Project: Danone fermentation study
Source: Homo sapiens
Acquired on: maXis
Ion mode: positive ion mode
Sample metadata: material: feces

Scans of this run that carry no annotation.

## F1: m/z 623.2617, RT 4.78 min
m/z;相対強度
205.0612;436
337.1105;504
338.1053;444
423.1639;427
503.1866;624
587.2417;1000
588.2402;512
605.2410;880
606.2599;598
621.3954;555

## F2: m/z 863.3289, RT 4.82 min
m/z;相対強度
137.0980;96
145.0278;109
177.0556;1000
184.0710;100
187.8687;83
291.1784;85
373.0373;90
594.7707;103
672.0726;98
848.1790;90

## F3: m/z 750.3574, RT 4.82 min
m/z;相対強度
179.0842;279
184.0742;314
219.0684;395
253.1579;546
480.6743;297
553.2695;308
613.3016;273
635.2675;512
695.2878;1000
721.7983;308

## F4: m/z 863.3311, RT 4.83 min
m/z;相対強度
137.0590;150
145.0285;222
165.0652;120
177.0534;1000
315.1298;84
461.2120;95
546.4885;107
551.3112;145
670.2544;86
731.9681;88

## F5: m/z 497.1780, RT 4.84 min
m/z;相対強度
133.0927;104
171.1349;77
177.0917;77
233.0866;95
261.1075;198
262.1146;104
303.0975;83
354.1456;90
495.3042;104
497.1817;1000

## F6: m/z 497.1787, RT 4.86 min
m/z;相対強度
129.0500;47
149.0923;69
178.9930;58
179.0658;70
215.1032;49
234.0769;49
277.0565;83
309.0814;69
494.3712;63
497.1819;1000

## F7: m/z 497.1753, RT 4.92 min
m/z;相対強度
107.0442;39
122.1070;35
171.0745;48
233.0783;109
261.1104;109
337.0969;52
425.2894;36
481.3875;34
494.7630;35
497.1818;1000

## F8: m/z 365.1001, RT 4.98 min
m/z;相対強度
83.0734;21
227.0609;18
259.0707;20
266.1352;17
346.3112;18
347.2216;30
359.3571;18
363.1195;34
363.2192;48
365.1022;1000

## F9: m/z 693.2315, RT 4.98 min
m/z;相対強度
257.0801;90
304.1282;88
335.2256;112
337.1062;1000
338.0732;121
338.1093;193
379.1136;149
381.1316;134
498.1559;77
613.2933;84

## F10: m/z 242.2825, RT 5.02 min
m/z;相対強度
85.0983;184
101.0592;79
109.0672;95
136.9340;89
149.0582;101
182.1195;79
192.0544;89
201.0986;76
220.9046;89
242.2814;1000

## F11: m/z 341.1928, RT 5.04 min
m/z;相対強度
81.0713;71
105.0336;519
125.9823;73
127.1133;57
163.0506;86
163.0759;1000
247.1154;57
323.2254;64
339.1122;334
341.1921;521

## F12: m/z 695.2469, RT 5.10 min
m/z;相対強度
337.1050;205
338.1057;61
381.1306;1000
382.1309;208

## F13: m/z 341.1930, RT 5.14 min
m/z;相対強度
97.1040;44
98.0205;44
163.0770;958
195.1163;48
235.1506;45
256.0602;45
295.9742;46
339.0829;49
339.1133;169
341.1926;1000

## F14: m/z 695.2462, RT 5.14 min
m/z;相対強度
337.1028;217
338.1096;70
381.1314;1000
382.1352;337

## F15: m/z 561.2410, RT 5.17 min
m/z;相対強度
133.0838;158
167.1119;133
187.0510;193
277.1481;168
337.1045;142
349.1585;177
501.2167;240
558.4188;136
559.3316;446
561.2394;1000

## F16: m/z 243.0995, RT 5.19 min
m/z;相対強度
133.1046;176
165.1699;98
185.1329;81
189.1636;119
190.1554;81
203.0508;85
207.1001;81
226.0700;142
235.0860;122
243.1007;1000

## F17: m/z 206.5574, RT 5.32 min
m/z;相対強度
105.0330;1000
106.0362;169
150.9864;88
160.9918;88
165.1124;73
179.0033;114
180.0036;79
195.0497;176
197.0114;273
204.0503;87

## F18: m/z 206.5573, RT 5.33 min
m/z;相対強度
95.0490;56
105.0337;1000
106.0367;112
150.9843;45
165.1140;120
179.0008;55
195.0526;350
197.0118;240
198.0145;43
204.0539;142

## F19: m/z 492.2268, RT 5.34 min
m/z;相対強度
105.0331;83
149.0595;191
197.0121;62
215.0226;63
334.0973;1000
335.0987;88
371.0792;46
475.1052;62

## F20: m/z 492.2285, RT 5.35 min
m/z;相対強度
105.0341;81
149.0601;262
197.0115;82
215.0236;68
334.0970;1000
335.0989;117
389.0883;43
475.1083;93

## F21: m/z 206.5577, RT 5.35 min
m/z;相対強度
83.0603;109
95.0479;70
105.0331;1000
106.0384;147
150.9830;71
165.1127;76
178.9989;92
195.0476;357
197.0109;213
204.0536;283

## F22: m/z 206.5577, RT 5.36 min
m/z;相対強度
105.0339;1000
106.0370;184
160.9915;111
165.1146;198
168.9944;66
179.0019;258
182.8018;55
195.0506;240
197.0136;432
204.0583;159

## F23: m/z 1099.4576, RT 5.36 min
m/z;相対強度
167.0857;46
201.1252;42
860.3818;47
919.3951;76
920.3958;46
979.4084;104
980.4236;62
1039.4290;79
1040.4391;54
1099.4609;1000

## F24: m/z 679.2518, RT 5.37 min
m/z;相対強度
337.1047;628
338.1139;106
365.1357;1000
366.1385;276
677.4382;60

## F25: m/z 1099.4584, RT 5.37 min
m/z;相対強度
417.2339;47
477.2597;35
619.2880;26
739.3360;42
919.3936;33
979.4038;58
1039.4426;76
1040.4376;34
1095.5038;26
1099.4580;1000

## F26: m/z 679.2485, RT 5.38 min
m/z;相対強度
337.1052;618
338.1079;145
363.1203;64
365.1367;1000
366.1383;250
367.1454;48
677.4496;58

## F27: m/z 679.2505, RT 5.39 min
m/z;相対強度
337.1046;554
338.1098;102
365.1353;1000
366.1371;209
677.4428;59

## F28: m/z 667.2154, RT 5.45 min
m/z;相対強度
233.0807;67
337.1043;1000
338.1086;198
339.2516;101
353.1011;107
373.2244;88

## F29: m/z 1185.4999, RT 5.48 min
m/z;相対強度
273.1588;54
885.3756;44
886.3913;48
945.4066;47
1005.4206;82
1065.4594;110
1066.4454;51
1125.4750;161
1126.4819;82
1185.4904;1000

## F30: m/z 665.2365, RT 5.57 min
m/z;相対強度
337.1045;490
338.1114;92
351.1205;1000
352.1229;232

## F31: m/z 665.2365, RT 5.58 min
m/z;相対強度
337.1047;709
338.1079;152
351.1203;1000
352.1246;264

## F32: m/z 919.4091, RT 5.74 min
m/z;相対強度
247.9345;348
321.9297;364
453.9450;229
545.9592;128
565.9625;330
657.9686;128
677.9774;494
678.9802;165
789.9911;1000
790.9957;213

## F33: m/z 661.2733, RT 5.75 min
m/z;相対強度
235.0338;97
291.0989;130
337.0532;43
337.1035;406
338.0999;60
345.1806;130
347.1589;1000
348.1613;173
365.1339;103
659.3989;57

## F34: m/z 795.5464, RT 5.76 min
m/z;相対強度
133.0858;30
449.2680;34
481.2409;37
482.3287;49
677.4127;37
791.6105;36
792.5329;32
792.9765;33
793.4255;32
795.5435;1000

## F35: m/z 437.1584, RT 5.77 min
m/z;相対強度
107.0804;49
111.0500;48
306.1501;51
371.2200;58
399.3037;58
416.3280;174
435.1874;72
435.2289;73
435.3133;61
437.1583;1000

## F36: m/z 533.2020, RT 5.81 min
m/z;相対強度
105.0335;157
163.0752;164
197.0121;43
215.0229;48
362.1287;1000
363.1325;126
503.1366;195
504.1430;58

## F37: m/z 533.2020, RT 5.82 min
m/z;相対強度
105.0336;145
163.0749;145
215.0239;56
362.1295;1000
363.1342;126
503.1357;194
504.1457;61
531.3671;42

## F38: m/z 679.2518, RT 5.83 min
m/z;相対強度
337.1047;1000
338.1078;208
365.1372;562
366.1404;148

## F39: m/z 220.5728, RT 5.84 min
m/z;相対強度
105.0338;1000
179.0017;120
197.0097;136
205.1550;89
209.0280;84
209.0598;379
209.2658;84
215.0230;362
216.8215;145
218.0702;203

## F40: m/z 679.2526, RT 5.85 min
m/z;相対強度
337.1042;1000
338.1075;195
365.1359;570
366.1399;144

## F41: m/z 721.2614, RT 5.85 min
m/z;相対強度
163.0773;169
365.1370;1000
366.1408;209
379.1163;459
380.1179;114

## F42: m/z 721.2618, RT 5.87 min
m/z;相対強度
163.0758;134
365.1367;1000
366.1370;201
379.1161;447
380.1199;70

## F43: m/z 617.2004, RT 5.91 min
m/z;相対強度
89.0617;121
135.0868;141
159.0457;115
259.1629;144
286.1739;118
337.1057;156
365.1311;202
614.4249;199
615.4024;118
617.1996;1000

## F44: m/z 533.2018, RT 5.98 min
m/z;相対強度
105.0335;129
163.0750;209
215.0232;46
301.1088;41
362.1284;1000
363.1319;130
399.1122;87
503.1376;140
521.1492;50

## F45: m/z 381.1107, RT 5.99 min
m/z;相対強度
121.0995;109
133.0977;174
149.0938;205
155.1063;140
158.0403;102
163.0752;96
301.2479;177
379.1449;123
379.2844;99
381.1142;1000

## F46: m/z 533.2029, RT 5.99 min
m/z;相対強度
105.0337;59
163.0755;142
301.1107;41
362.1282;1000
363.1313;130
399.1122;68
503.1379;101

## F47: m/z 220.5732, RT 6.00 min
m/z;相対強度
105.0336;1000
106.0367;96
150.9849;83
163.0733;374
179.0029;104
197.0123;248
209.0309;80
209.0623;283
215.0228;427
218.0687;250

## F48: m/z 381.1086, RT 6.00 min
m/z;相対強度
121.1002;160
144.0918;174
149.1317;131
159.1163;97
163.0706;100
165.1290;114
301.2583;157
302.2587;146
333.1809;117
381.1081;1000

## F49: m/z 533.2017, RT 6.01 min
m/z;相対強度
105.0334;92
163.0759;154
215.0229;40
301.1100;47
362.1283;1000
363.1312;124
399.1117;91
503.1382;133
504.1415;50
521.1491;55

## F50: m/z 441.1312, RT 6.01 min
m/z;相対強度
101.0707;198
105.0334;97
163.0752;1000
164.0784;118
343.1509;41

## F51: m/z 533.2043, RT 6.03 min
m/z;相対強度
105.0334;114
163.0753;177
197.0119;53
215.0230;53
362.1279;1000
363.1326;117
399.1133;102
503.1389;127
521.1487;72

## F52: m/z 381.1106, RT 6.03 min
m/z;相対強度
105.0412;108
105.0689;82
107.0876;111
118.0747;67
151.0776;82
218.0683;87
237.1812;72
246.2250;72
379.2066;67
381.1096;1000

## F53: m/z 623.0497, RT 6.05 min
m/z;相対強度
85.1013;47
89.0595;143
133.0857;168
166.0898;52
177.1122;97
365.1369;1000
366.1398;246
617.3726;41
623.0471;231

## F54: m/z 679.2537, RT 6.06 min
m/z;相対強度
133.0858;42
337.1045;329
338.1082;50
365.1363;1000
366.1406;236

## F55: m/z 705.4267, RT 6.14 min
m/z;相対強度
89.0595;63
133.0856;94
177.1118;75
221.1391;50
291.2323;35
365.1358;83
694.4300;41
702.9461;413
703.4471;284
705.4236;1000

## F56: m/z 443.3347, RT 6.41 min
m/z;相対強度
85.1004;11
89.0565;10
133.0835;14
135.0814;6
188.1034;11
289.1749;5
333.1974;6
351.2045;8
441.3188;108
443.3344;1000

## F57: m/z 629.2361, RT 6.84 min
m/z;相対強度
133.0835;31
261.1110;137
262.1132;28
325.2018;74
337.1025;62
338.1093;54
409.1268;117
410.1340;43
507.2046;49
629.2355;1000

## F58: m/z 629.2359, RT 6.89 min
m/z;相対強度
133.0858;64
261.1084;94
325.2000;54
337.1029;24
409.1288;108
410.1303;28
507.2007;74
508.2011;31
611.4899;35
629.2374;1000

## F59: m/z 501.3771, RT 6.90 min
m/z;相対強度
131.0843;12
175.0419;13
177.0537;16
261.1123;10
498.3212;10
498.3661;13
499.2258;11
499.2899;12
499.3720;238
501.3770;1000

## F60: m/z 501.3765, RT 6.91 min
m/z;相対強度
188.1003;11
265.2604;10
275.2207;10
327.2887;11
463.3647;12
498.2124;10
498.2760;10
498.3655;20
499.3760;131
501.3770;1000

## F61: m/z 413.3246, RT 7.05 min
m/z;相対強度
97.1019;18
109.0998;13
145.1028;14
161.0972;16
211.1467;8
231.2071;11
275.2673;12
397.3457;11
411.3627;157
413.3240;1000

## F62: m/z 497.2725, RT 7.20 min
m/z;相対強度
365.1956;36
366.2043;24
385.1478;71
386.1509;28
441.2097;201
442.2127;32
483.3613;18
495.2599;108
495.3354;63
497.2735;1000

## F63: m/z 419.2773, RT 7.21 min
m/z;相対強度
173.1335;77
208.1046;69
337.2113;103
384.3148;92
399.0829;75
401.2983;68
417.1669;88
417.2491;90
417.2982;1000
419.2781;893

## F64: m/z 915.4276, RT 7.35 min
m/z;相対強度
315.0962;70
471.1770;48
601.3113;1000
602.3133;253
603.3176;63

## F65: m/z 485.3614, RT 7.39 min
m/z;相対強度
154.0879;82
203.1466;65
285.2185;64
402.8785;76
448.3886;82
466.3826;69
482.2821;105
482.4044;118
483.3794;503
485.3584;1000

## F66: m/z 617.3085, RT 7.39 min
m/z;相対強度
124.9988;89
269.1407;107
401.2863;201
431.0983;123
432.1155;107
487.1698;98
599.4360;118
614.4176;346
615.4141;174
617.3045;1000

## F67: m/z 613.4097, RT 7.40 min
m/z;相対強度
195.1334;40
261.1239;45
283.2618;52
487.3620;39
561.2499;71
610.3779;47
610.4471;116
611.3904;84
611.4464;64
613.4096;1000

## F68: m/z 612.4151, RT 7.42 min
m/z;相対強度
81.0339;76
81.0671;45
117.0905;116
244.1622;64
601.9282;48
609.4127;70
609.9174;69
610.3914;69
610.4363;62
612.4154;1000

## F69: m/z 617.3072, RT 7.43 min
m/z;相対強度
259.0341;72
269.1389;56
275.0278;46
315.0955;147
389.1744;54
543.2408;50
613.4296;65
614.4271;82
615.4332;73
617.3062;1000

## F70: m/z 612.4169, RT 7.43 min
m/z;相対強度
117.0906;52
175.1316;50
180.9878;61
186.1249;73
215.1464;74
539.2745;57
595.3202;123
609.3612;85
610.4161;64
612.4146;1000

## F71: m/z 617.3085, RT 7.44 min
m/z;相対強度
167.0703;64
179.0749;90
195.0650;59
269.1350;133
315.0967;146
389.1689;91
561.2413;100
614.4336;109
615.4262;106
617.3067;1000

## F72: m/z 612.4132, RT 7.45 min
m/z;相対強度
186.1212;47
244.1663;118
302.2158;53
595.3240;62
609.3299;124
609.3880;43
609.4333;47
609.9066;49
610.3419;74
612.4169;1000

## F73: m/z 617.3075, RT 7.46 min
m/z;相対強度
179.0672;59
269.1360;79
315.0962;142
333.1099;76
389.1681;63
401.2926;78
561.2422;57
613.9207;64
615.4336;71
617.3077;1000

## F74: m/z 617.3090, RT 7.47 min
m/z;相対強度
195.0595;51
259.0323;64
269.1364;89
315.0969;96
351.1429;76
401.2861;90
543.2310;52
613.4369;66
615.4345;134
617.3058;1000

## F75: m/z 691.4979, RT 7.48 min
m/z;相対強度
337.1019;184
338.1107;32
365.1412;29
686.4313;46
688.4356;62
688.4810;33
688.5423;36
689.3701;41
689.4546;64
691.4959;1000

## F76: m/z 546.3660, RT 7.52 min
m/z;相対強度
177.0533;584
207.0658;210
223.0615;386
251.0562;828
269.0667;217
325.1279;509
381.1909;931
455.2668;517
543.3834;1000
544.3865;345

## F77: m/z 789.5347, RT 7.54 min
m/z;相対強度
309.2779;42
310.2819;48
337.1042;83
403.2787;47
775.5287;31
785.5853;37
787.4633;45
787.5248;57
787.5836;39
789.5337;1000

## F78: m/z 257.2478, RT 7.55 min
m/z;相対強度
85.0984;79
89.0604;67
95.0877;112
103.0564;84
131.1071;160
132.0833;74
140.9861;72
177.1591;81
216.2048;69
257.2498;1000

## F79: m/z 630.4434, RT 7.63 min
m/z;相対強度
115.0738;253
117.0904;1000
175.1337;590
186.1261;803
233.1772;300
244.1670;531
447.2917;266
619.3953;411
627.4029;355
628.4496;333

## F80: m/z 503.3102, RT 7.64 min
m/z;相対強度
227.1277;181
243.0396;127
309.2787;208
313.2757;166
373.1754;147
374.1798;81
429.2336;282
483.3697;106
501.2946;101
503.3062;1000

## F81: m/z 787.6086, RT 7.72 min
m/z;相対強度
184.0747;64
365.1394;56
405.2987;1000
406.2984;240
407.2963;49
445.2366;42
551.3167;104
784.4814;46
785.5363;94

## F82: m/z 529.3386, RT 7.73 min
m/z;相対強度
151.0730;250
195.0679;227
227.0896;193
251.0562;1000
252.0586;179
269.0657;667
313.2336;174
325.1282;667
353.1907;174
381.1867;444

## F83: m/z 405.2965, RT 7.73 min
m/z;相対強度
89.0560;95
110.0675;128
149.1335;79
163.0747;128
213.0397;92
303.2248;141
304.2339;102
317.3414;122
403.3559;105
405.2959;1000

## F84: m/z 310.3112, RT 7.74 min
m/z;相対強度
95.0834;129
97.1014;154
111.0795;92
114.0895;162
115.1012;105
139.1469;119
275.2771;148
293.2183;119
293.2837;167
310.3126;1000

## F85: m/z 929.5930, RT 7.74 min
m/z;相対強度
357.2582;54
393.2138;52
411.1344;73
515.3543;67
533.3675;143
577.3881;101
578.3972;72
639.3535;74
925.5204;59
929.5986;1000

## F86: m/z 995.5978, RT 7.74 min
m/z;相対強度
152.8760;39
337.1082;64
423.2345;37
427.6559;35
440.9968;40
533.3621;42
577.3925;36
835.1148;34
993.6828;43
995.6061;1000

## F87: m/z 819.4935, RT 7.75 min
m/z;相対強度
124.9974;56
337.1039;47
475.3494;55
483.3870;54
786.4966;53
815.5891;52
816.5447;64
816.9943;48
817.5295;125
819.4974;1000

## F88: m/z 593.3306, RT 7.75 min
m/z;相対強度
101.0604;98
226.0916;53
237.0030;59
310.3114;117
537.2639;209
538.2749;67
590.4261;56
591.3303;131
591.3950;108
593.3358;1000

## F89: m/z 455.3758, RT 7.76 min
m/z;相対強度
119.0839;136
123.1155;138
125.0949;189
171.1184;112
217.1561;133
335.0165;104
437.3707;133
453.3126;120
453.3440;183
455.3725;1000

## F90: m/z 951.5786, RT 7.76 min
m/z;相対強度
459.2118;40
483.3809;32
609.3255;29
610.2960;33
657.4509;32
705.9243;28
947.6494;74
948.6215;27
949.6705;60
951.5781;1000

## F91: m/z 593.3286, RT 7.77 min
m/z;相対強度
133.0839;94
189.1139;73
214.1337;76
280.1673;69
425.2148;132
537.2705;118
578.4088;69
591.3340;105
591.4030;152
593.3307;1000

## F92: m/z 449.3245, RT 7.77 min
m/z;相対強度
110.0656;114
155.1056;131
187.1558;101
267.1516;124
414.3427;121
431.3521;141
446.2953;131
447.3084;181
447.3436;144
449.3277;1000

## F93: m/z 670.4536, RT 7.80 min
m/z;相対強度
117.0905;90
215.1458;74
244.1708;35
365.1342;50
663.4111;44
667.5120;183
667.9810;136
668.4905;105
668.6059;42
670.4576;1000

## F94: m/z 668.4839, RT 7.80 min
m/z;相対強度
117.0890;476
175.1344;154
215.1470;296
244.1651;387
365.1360;202
659.9608;161
663.4272;183
665.4411;1000
666.4465;414
668.4857;414

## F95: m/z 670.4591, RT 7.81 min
m/z;相対強度
117.0917;71
175.1355;69
186.1245;105
244.1697;90
273.1899;53
667.5126;205
667.9806;128
668.4896;106
668.5264;96
670.4556;1000

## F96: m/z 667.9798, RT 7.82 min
m/z;相対強度
117.0908;387
215.1483;178
357.2797;123
365.1369;180
401.2895;160
659.9749;207
663.4324;135
665.4387;1000
666.4432;258
667.9846;280

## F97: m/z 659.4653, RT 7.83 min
m/z;相対強度
117.0902;1000
175.1331;657
186.1247;712
215.1450;509
244.1651;348
273.1880;208
313.1992;201
447.3026;353
656.4778;211
659.4670;371

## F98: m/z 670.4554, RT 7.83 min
m/z;相対強度
233.1734;37
244.1642;39
447.3022;45
659.4711;40
663.9216;41
667.4308;37
667.5194;112
667.9948;49
668.4928;84
670.4564;1000

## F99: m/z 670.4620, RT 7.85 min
m/z;相対強度
117.0887;50
186.1241;82
215.1465;38
273.1859;88
667.3880;33
667.4530;62
667.5143;136
667.9846;126
668.4825;59
670.4555;1000

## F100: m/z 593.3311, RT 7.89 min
m/z;相対強度
257.0294;56
283.1719;58
310.3087;79
411.3546;61
463.1945;82
537.2673;120
538.2655;51
559.4673;49
591.4130;127
593.3315;1000

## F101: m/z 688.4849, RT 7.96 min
m/z;相対強度
117.0905;1000
175.1351;267
186.1240;597
197.0098;242
233.1761;225
244.1698;397
423.2031;263
479.2585;376
497.2788;232
685.4042;260

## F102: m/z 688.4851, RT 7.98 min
m/z;相対強度
117.0900;1000
157.1210;165
175.1329;459
186.1248;470
215.1461;285
233.1752;293
244.1671;264
291.2142;183
479.2612;266
686.4838;199

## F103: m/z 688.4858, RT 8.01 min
m/z;相対強度
101.0965;247
117.0921;858
175.1324;601
186.1250;764
215.1458;1000
233.1738;542
244.1699;796
505.3365;349
685.4869;252
688.4888;378

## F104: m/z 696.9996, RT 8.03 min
m/z;相対強度
81.0301;404
117.0914;855
175.1321;407
302.2147;418
311.2946;363
447.3049;330
603.4085;270
688.4861;400
688.9949;289
696.9962;1000

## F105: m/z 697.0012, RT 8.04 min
m/z;相対強度
175.1293;479
186.1204;335
302.2125;381
311.2950;436
360.2489;327
447.2914;319
505.3359;354
563.3739;448
693.4678;455
696.9970;1000

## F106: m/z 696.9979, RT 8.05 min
m/z;相対強度
117.0908;752
175.1339;523
233.1751;308
244.1688;286
331.2147;245
447.2945;223
563.3721;330
688.4800;256
694.5201;264
697.0025;1000

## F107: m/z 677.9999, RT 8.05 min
m/z;相対強度
108.0876;338
117.0910;667
137.1060;267
175.1354;761
204.1521;460
233.1729;290
337.1017;590
365.1391;1000
366.1451;257
676.4539;232

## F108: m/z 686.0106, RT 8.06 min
m/z;相対強度
101.0983;403
117.0883;726
175.1319;497
186.1218;601
215.1441;1000
244.1672;385
262.2016;312
273.1857;667
302.2083;802
563.3757;323

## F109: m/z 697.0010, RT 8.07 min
m/z;相対強度
99.0813;326
117.0921;452
175.1314;493
186.1251;425
215.1480;579
233.1730;371
331.2142;308
387.2430;389
695.4748;407
697.0012;1000

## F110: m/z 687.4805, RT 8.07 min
m/z;相対強度
99.0809;225
117.0908;1000
186.1273;227
215.1419;355
244.1638;504
302.2098;243
389.2331;274
447.3006;352
621.4224;222
685.4610;331

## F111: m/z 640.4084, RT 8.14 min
m/z;相対強度
87.0454;214
200.1203;71
203.1272;103
325.2035;79
337.1044;139
637.3779;101
637.5142;74
637.9229;258
638.4323;282
640.4083;1000

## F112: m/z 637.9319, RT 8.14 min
m/z;相対強度
87.0424;239
99.0860;145
144.0765;219
325.1975;391
333.1988;148
337.1064;263
617.4183;151
635.4315;424
635.4896;219
637.9311;1000

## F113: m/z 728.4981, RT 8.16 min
m/z;相対強度
117.0903;96
175.1342;75
724.9618;58
725.4594;42
725.5184;35
725.5563;32
726.0267;129
726.4061;34
726.5288;117
728.5002;1000

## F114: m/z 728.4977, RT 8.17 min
m/z;相対強度
117.0931;87
175.1366;59
215.1452;39
233.1746;55
244.1750;43
724.9700;38
725.4740;37
726.0309;108
726.5164;164
728.5007;1000

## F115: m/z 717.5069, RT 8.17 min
m/z;相対強度
115.0754;219
117.0908;1000
175.1320;426
186.1254;381
215.1474;279
233.1759;315
244.1642;315
273.1889;282
505.3378;218
715.5194;194

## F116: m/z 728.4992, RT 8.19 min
m/z;相対強度
99.0782;43
117.0918;60
175.1321;75
215.1469;37
273.1891;70
505.3296;42
725.4672;45
726.0220;164
726.5211;128
728.4995;1000

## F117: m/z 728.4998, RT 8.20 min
m/z;相対強度
117.0906;50
186.1220;35
215.1455;31
233.1754;44
273.1852;51
389.2487;33
717.5092;43
726.0198;142
726.5283;122
728.5005;1000

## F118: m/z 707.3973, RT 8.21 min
m/z;相対強度
108.0865;54
117.0909;156
137.1068;51
175.1325;162
204.1531;77
233.1772;60
291.2162;56
365.1359;142
651.3389;59
707.3986;1000
